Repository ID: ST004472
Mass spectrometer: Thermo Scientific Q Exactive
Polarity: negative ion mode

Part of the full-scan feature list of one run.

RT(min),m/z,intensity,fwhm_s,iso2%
15.25,534.993,1.6e5,3,-
15.25,203.032,7.3e4,6,-
15.25,715.980,7.1e4,7,-
15.26,985.508,3.3e5,11,-
15.26,785.515,2.4e5,6,-
15.26,306.197,2.3e5,22,-
15.26,374.005,2.0e5,7,-
15.26,783.025,1.6e5,7,-
15.26,826.515,9.0e4,8,-
15.26,563.513,8.6e4,5,-
15.27,915.485,2.9e5,4,-
15.27,260.998,9.0e4,8,-
15.27,97.026,5.9e4,7,-
15.28,595.490,8.1e4,7,-
15.29,115.040,2.1e5,8,-
15.29,155.032,2.0e5,7,-
15.29,636.018,1.7e5,6,-
15.29,673.990,7.1e4,8,-
15.29,125.993,6.6e4,5,-
15.30,124.001,3.4e5,22,-
15.30,897.495,3.3e5,37,-
15.30,577.547,1.6e5,15,-
15.31,537.015,3.9e5,29,-
15.31,362.981,2.9e5,12,-
15.31,619.019,2.9e5,14,-
15.31,880.547,1.8e5,3,-
15.31,120.020,8.0e4,3,-
15.31,505.767,7.3e4,9,-
15.32,874.986,1.8e5,2,-
15.32,292.003,1.4e5,15,-
15.32,97.026,9.4e4,3,-
15.32,375.178,9.2e4,3,-
15.32,212.090,7.5e4,7,-
15.32,486.006,7.2e4,4,-
15.33,933.026,4.4e5,10,-
15.33,563.012,4.2e5,25,-
15.33,687.020,4.0e5,3,-
15.33,718.046,2.6e5,11,-
15.33,105.038,2.5e5,6,-
15.33,703.511,2.1e5,6,-
15.33,974.528,9.0e4,6,-
15.33,865.027,5.6e4,5,-
15.34,632.530,3.1e5,22,-
15.34,715.651,2.2e5,11,-
15.34,621.008,1.8e5,5,-
15.35,551.439,4.4e5,13,-
15.35,823.006,4.0e5,19,-
15.35,200.054,2.4e5,5,-
15.35,919.997,2.2e5,3,-
15.35,526.987,1.9e5,8,-
15.36,292.011,2.1e5,12,-
15.36,949.018,1.9e5,2,-
15.36,456.008,8.9e4,7,-
15.36,915.986,7.7e4,7,-
15.36,304.966,7.6e4,10,-
15.37,744.513,2.3e5,8,-
15.37,504.995,1.7e5,4,-
15.37,319.038,8.2e4,11,-
15.38,140.993,4.3e5,3,-
15.38,987.011,3.3e5,2,-
15.38,633.538,3.2e5,17,-
15.38,715.645,2.0e5,16,-
15.38,141.123,2.0e5,12,-
15.38,908.518,1.7e5,5,-
15.38,826.515,8.8e4,3,-
15.39,141.042,3.6e5,4,-
15.39,674.538,3.6e5,3,-
15.39,141.235,2.1e5,7,-
15.39,374.013,2.0e5,6,-
15.40,687.019,4.3e5,2,-
15.40,592.027,3.2e5,15,-
15.40,867.015,2.8e5,8,-
15.40,662.009,2.5e5,6,-
15.40,158.939,2.3e5,10,-
15.40,757.042,4.1e5,4,-
15.40,554.039,3.5e5,14,-
15.40,534.493,3.1e5,2,-
15.40,714.426,2.1e5,8,-
15.40,563.514,1.8e5,5,-
15.40,181.035,7.4e4,4,-
15.41,826.014,3.2e5,5,-
15.41,198.975,2.3e5,4,-
15.41,113.993,8.9e4,24,-
15.42,632.523,2.7e5,25,-
15.42,908.016,2.2e5,4,-
15.42,691.185,2.1e5,24,-
15.42,85.595,1.0e5,25,-
15.43,921.047,3.6e5,13,-
15.43,633.545,3.4e5,13,-
15.43,792.482,2.9e5,8,-
15.43,800.049,2.4e5,6,-
15.43,714.433,1.9e5,9,-
15.43,839.545,1.9e5,5,-
15.44,785.013,3.6e5,8,-
15.44,703.011,3.4e5,8,-
15.44,701.022,2.2e5,5,-
15.44,728.521,2.0e5,3,-
15.44,874.484,2.0e5,8,-
15.44,470.357,9.1e4,15,-
15.44,255.233,6.4e4,3,-
15.45,82.003,2.3e5,3,-
15.45,344.810,1.5e5,10,-
15.46,731.011,3.5e5,4,-
15.46,813.014,1.4e5,5,-
15.46,742.006,5.9e4,4,-
15.47,105.038,2.4e5,3,-
15.47,885.963,2.4e5,6,-
15.47,511.025,1.6e5,7,-
15.47,650.012,1.6e5,2,-
15.47,568.009,1.4e5,2,-
15.47,845.966,7.8e4,4,-
15.48,512.986,2.7e5,7,-
15.48,833.483,2.3e5,6,-
15.48,140.008,1.6e5,5,-
15.48,504.996,1.6e5,3,-
15.48,223.058,1.2e5,14,-
15.48,212.090,1.1e5,5,-
15.49,494.994,2.4e5,2,-
15.49,996.987,1.8e5,2,-
15.49,967.967,1.7e5,3,-
15.49,927.968,1.4e5,9,-
15.49,710.980,1.3e5,4,-
15.49,942.997,1.3e5,4,-
15.50,594.988,4.4e5,3,-
15.50,553.987,4.1e5,6,-
15.50,649.009,4.0e5,7,-
15.50,347.019,3.4e5,12,-
15.50,635.991,2.7e5,2,-
15.50,721.958,1.6e5,6,-
15.50,534.993,1.3e5,2,-
15.50,836.975,1.2e5,3,-
15.50,681.961,6.4e4,5,-
15.51,101.061,2.6e5,8,-
15.51,238.994,2.5e5,10,-
15.51,803.961,2.0e5,3,-
15.51,140.009,1.7e5,3,-
15.51,576.972,1.6e5,7,-
15.51,676.992,1.5e5,6,-
15.51,140.798,1.0e5,4,-
15.52,545.971,3.2e5,6,-
15.52,669.477,2.2e5,5,-
15.52,740.978,2.0e5,6,-
15.52,140.798,1.8e5,3,-
15.52,524.966,1.6e5,3,-
15.52,590.966,1.4e5,4,-
15.52,183.013,1.4e5,11,-
15.52,754.974,1.3e5,4,-
15.52,142.012,1.2e5,7,-
15.52,639.956,1.0e5,6,-
15.53,658.975,3.3e5,7,-
15.53,140.999,3.2e5,7,-
15.53,628.476,2.5e5,4,-
15.53,141.037,2.5e5,3,-
15.53,606.969,2.2e5,3,-
15.53,904.984,1.8e5,4,-
15.53,412.992,1.4e5,7,-
15.53,140.987,1.4e5,2,-
15.53,141.195,1.3e5,7,-
15.53,278.986,1.2e5,10,-
15.53,330.999,1.0e5,2,-
15.53,554.005,9.2e4,4,-
15.53,413.003,8.1e4,3,-
15.53,346.011,5.3e4,8,-
15.54,307.997,4.1e5,7,-
15.54,167.065,3.3e5,111,-
15.54,201.020,2.7e5,6,-
15.54,329.987,2.4e5,8,-
15.54,504.970,2.2e5,7,-
15.54,472.003,2.2e5,3,-
15.54,200.054,1.8e5,6,-
15.54,565.967,1.6e5,3,-
15.54,442.992,1.6e5,4,-
15.54,141.048,1.5e5,3,-
15.54,360.989,1.5e5,11,-
15.54,82.003,1.5e5,6,-
15.54,181.087,1.4e5,8,-
15.54,688.973,1.3e5,5,-
15.54,554.489,1.3e5,5,-
15.54,263.148,1.2e5,7,-
15.54,884.955,1.1e5,7,-
15.54,143.075,1.0e5,5,-
15.54,125.993,9.7e4,3,-
15.54,98.975,9.1e4,5,-
15.54,140.972,6.5e4,5,-
15.54,118.975,4.9e4,3,-
15.54,120.016,3.6e5,4,-
15.54,197.048,2.2e5,6,-
15.54,802.951,1.3e5,6,-
15.54,647.971,1.2e5,7,-
15.54,267.090,1.2e5,3,-
15.54,203.032,1.0e5,2,-
15.54,672.970,1.0e5,7,-
15.54,524.994,7.4e4,3,-
15.54,463.968,4.1e4,5,-
15.55,166.983,2.7e5,7,-
15.55,137.027,1.6e5,5,-
15.55,101.006,1.3e5,3,-
15.55,186.038,1.2e5,4,-
15.55,99.037,1.1e5,8,-
15.55,215.015,9.4e4,8,-
